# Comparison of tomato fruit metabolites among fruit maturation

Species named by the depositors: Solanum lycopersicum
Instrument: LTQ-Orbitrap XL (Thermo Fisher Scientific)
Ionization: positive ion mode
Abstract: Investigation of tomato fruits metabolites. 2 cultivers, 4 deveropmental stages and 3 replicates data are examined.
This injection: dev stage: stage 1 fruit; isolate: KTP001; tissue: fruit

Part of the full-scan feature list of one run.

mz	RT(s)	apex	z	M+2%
199.145	59	3.6e4	-	-
327.051	60	1.8e5	-	-
148.073	60	1.7e5	-	-
577.924	60	6.6e4	-	-
198.377	60	5.3e4	-	-
500.927	60	3.9e4	-	-
409.029	60	3.1e4	-	-
230.995	61	1.9e5	-	-
690.956	61	1.3e5	-	-
577.894	61	6.2e4	-	-
131.047	61	6.0e4	-	-
578.166	61	5.4e4	-	-
294.118	61	4.4e4	-	-
146.081	62	1.8e5	-	-
132.098	62	1.5e5	-	-
575.130	62	1.4e5	-	-
132.096	62	9.5e4	-	-
128.071	62	8.4e4	-	-
355.087	62	4.4e4	-	-
637.014	62	4.3e4	-	-
199.156	62	4.1e4	-	-
284.018	62	3.6e4	-	-
199.152	62	3.5e4	-	-
402.088	62	3.5e4	-	-
270.944	63	2.0e5	-	-
407.031	63	1.6e5	-	-
176.092	63	1.3e5	-	-
302.039	63	7.3e4	-	-
767.157	63	6.4e4	-	-
793.526	63	5.0e4	-	-
429.240	63	4.7e4	-	-
787.103	63	4.5e4	-	-
176.122	63	4.2e4	-	-
474.218	65	1.8e5	-	-
577.850	65	8.6e4	-	-
557.120	65	8.4e4	-	-
444.987	65	6.9e4	-	-
578.044	65	5.9e4	-	-
589.092	65	5.7e4	-	-
307.102	65	5.6e4	-	-
569.083	65	3.9e4	-	-
200.044	65	2.9e4	-	-
324.129	66	1.8e5	-	-
588.096	66	8.9e4	-	-
312.165	66	7.2e4	-	-
577.823	66	5.7e4	3	-
607.080	66	5.6e4	-	-
552.177	66	4.1e4	-	-
577.864	67	7.0e4	-	-
282.087	67	6.0e4	-	-
259.081	67	5.3e4	-	-
576.133	67	3.4e4	-	-
427.017	68	1.4e5	-	-
603.072	68	8.6e4	-	-
619.044	68	6.4e4	-	-
296.058	68	5.3e4	-	-
577.772	68	5.2e4	-	-
111.044	68	4.1e4	-	-
211.133	68	3.9e4	-	-
591.108	68	3.6e4	-	-
337.062	69	7.9e4	-	-
128.042	69	4.6e4	-	-
349.025	69	3.5e4	-	-
139.075	69	3.5e4	-	-
517.125	70	4.3e4	-	-
261.037	70	4.2e4	-	-
210.941	70	3.9e4	-	-
457.014	70	3.1e4	-	-
397.056	72	8.0e4	-	-
369.011	72	6.1e4	-	-
311.001	72	4.3e4	-	-
181.071	72	4.1e4	-	-
290.076	72	3.9e4	-	-
322.113	72	3.5e4	-	-
171.149	73	2.1e5	1	-
340.124	73	1.8e5	1	-
577.941	73	7.3e4	-	-
810.917	73	4.3e4	2	-
149.023	73	3.1e4	-	-
141.018	74	1.5e5	-	-
129.055	74	4.0e4	-	-
282.021	74	3.9e4	-	-
255.159	74	3.3e4	-	-
181.122	74	3.3e4	-	-
141.959	75	4.7e4	-	-
109.065	75	4.5e4	-	-
662.214	75	4.1e4	-	-
131.090	75	4.1e4	-	-
197.117	75	3.2e4	-	-
238.092	76	1.2e5	-	-
256.082	76	1.1e5	-	-
112.051	76	1.0e5	-	-
244.093	76	8.0e4	-	-
172.061	76	5.9e4	-	-
153.127	76	5.6e4	-	-
194.081	76	3.5e4	-	-
457.030	76	3.4e4	-	-
204.123	76	3.1e4	-	-
382.029	76	3.0e4	-	-
385.061	78	2.1e5	-	-
423.017	78	1.8e5	-	-
664.116	78	1.8e5	-	-
162.022	78	1.5e5	-	-
263.087	78	1.4e5	-	-
233.059	78	1.2e5	-	-
111.008	78	1.2e5	-	-
332.134	78	1.1e5	-	-
310.113	78	1.0e5	-	-
594.115	78	9.2e4	-	-
321.093	78	9.1e4	-	-
160.060	78	8.7e4	-	-
309.088	78	8.2e4	-	-
372.114	78	8.0e4	-	-
276.108	78	6.3e4	-	-
578.057	78	6.3e4	-	-
482.108	78	6.1e4	-	-
211.058	78	5.6e4	-	-
578.124	78	5.4e4	-	-
274.092	78	4.8e4	-	-
339.092	78	4.6e4	-	-
404.035	78	3.8e4	-	-
212.092	78	3.2e4	-	-
162.076	79	1.8e5	-	-
250.038	79	1.1e5	-	-
256.129	79	1.1e5	-	-
152.071	79	9.7e4	-	-
188.092	79	9.5e4	-	-
123.055	79	7.5e4	-	-
578.111	79	6.0e4	-	-
578.095	79	5.2e4	-	-
437.973	79	3.9e4	-	-
186.076	79	3.0e4	-	-
106.050	80	1.1e5	-	-
193.030	80	8.9e4	-	-
631.008	80	8.1e4	-	-
130.047	80	7.9e4	-	-
578.068	80	6.3e4	-	-
791.085	80	4.9e4	-	-
153.091	80	3.1e4	-	-
407.031	81	1.4e5	-	-
601.048	81	4.9e4	-	-
120.081	81	4.7e4	-	-
578.149	81	4.5e4	-	-
111.080	81	4.2e4	-	-
578.246	81	3.7e4	-	-
114.055	81	2.9e4	-	-
113.035	83	1.3e5	-	-
615.035	83	1.3e5	-	-
245.077	83	1.3e5	-	-
212.008	83	7.8e4	-	-
427.017	83	6.2e4	-	-
230.102	83	5.7e4	-	-
423.008	83	4.5e4	-	-
176.055	83	4.4e4	-	-
376.233	83	3.5e4	-	-
362.217	83	3.3e4	-	-
199.166	84	1.5e5	-	-
268.946	84	8.9e4	-	-
166.072	84	8.0e4	-	-
577.867	84	7.6e4	-	-
460.973	84	7.5e4	-	-
221.092	84	7.2e4	-	-
603.071	84	3.6e4	-	-
474.218	85	1.7e5	-	-
577.804	85	1.0e5	-	-
322.107	85	8.3e4	-	-
577.857	85	8.2e4	-	-
312.165	85	8.1e4	-	-
199.180	85	7.4e4	-	-
457.024	85	6.4e4	-	-
199.250	85	4.7e4	-	-
335.772	85	4.6e4	-	-
131.750	85	4.0e4	-	-
504.176	85	3.4e4	-	-
199.149	85	3.3e4	-	-
190.060	86	1.1e5	-	-
190.077	86	9.4e4	-	-
198.379	86	7.1e4	-	-
294.155	86	6.8e4	-	-
577.829	86	5.4e4	-	-
276.144	86	3.7e4	-	-
1489.009	86	3.2e4	-	-
199.169	87	1.7e5	-	-
577.817	87	6.7e4	-	-
577.759	87	6.7e4	-	-
190.021	87	5.0e4	-	-
188.055	87	4.8e4	-	-
277.092	87	4.4e4	-	-
198.388	87	3.2e4	-	-
190.009	87	3.1e4	-	-
524.198	88	1.7e5	1	-
577.788	88	9.7e4	-	-
327.068	88	7.9e4	-	-
362.145	88	7.1e4	-	-
577.735	88	6.4e4	-	-
577.899	88	5.8e4	-	-
577.672	88	5.5e4	-	-
357.166	88	5.3e4	-	-
199.087	88	5.0e4	-	-
126.055	88	4.3e4	-	-
